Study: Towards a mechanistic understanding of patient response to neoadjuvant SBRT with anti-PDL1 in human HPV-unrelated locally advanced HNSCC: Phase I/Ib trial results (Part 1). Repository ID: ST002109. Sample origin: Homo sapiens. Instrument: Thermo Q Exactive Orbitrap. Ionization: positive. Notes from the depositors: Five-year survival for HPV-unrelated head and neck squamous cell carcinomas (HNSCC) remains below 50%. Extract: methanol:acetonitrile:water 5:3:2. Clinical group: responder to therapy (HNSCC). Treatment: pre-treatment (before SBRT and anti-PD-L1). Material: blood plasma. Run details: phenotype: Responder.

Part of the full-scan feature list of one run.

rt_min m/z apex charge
2.27 450.357 1.5e4 -
2.27 122.925 1.4e4 -
2.27 98.985 1.2e4 -
2.27 831.568 8.2e3 -
2.27 725.556 8.0e3 -
2.27 346.009 5.3e3 -
2.28 267.172 6.2e4 -
2.28 153.085 8.0e3 -
2.28 147.077 6.5e3 -
2.29 248.959 7.9e3 -
2.29 241.104 7.3e3 -
2.29 299.034 7.1e3 -
2.30 235.169 1.4e4 -
2.30 256.061 1.1e4 -
2.30 136.112 8.9e3 -
2.30 174.077 7.2e3 -
2.30 103.087 5.7e3 -
2.30 232.985 5.4e4 -
2.30 217.104 3.4e4 -
2.30 253.227 3.2e4 -
2.30 163.075 2.7e4 -
2.30 274.012 2.4e4 -
2.30 281.247 2.4e4 -
2.30 366.373 1.7e4 -
2.30 340.357 1.6e4 -
2.30 343.154 1.4e4 -
2.30 112.896 1.4e4 -
2.30 136.076 1.1e4 -
2.30 185.941 1.1e4 -
2.30 200.201 1.1e4 -
2.30 170.117 8.3e3 -
2.30 281.052 7.5e3 -
2.30 100.113 7.1e3 -
2.30 290.944 7.0e3 -
2.30 118.123 6.9e3 -
2.30 130.098 6.9e3 -
2.30 391.108 6.8e3 -
2.30 79.042 5.9e3 -
2.31 68.050 1.2e5 -
2.31 332.331 5.7e4 1
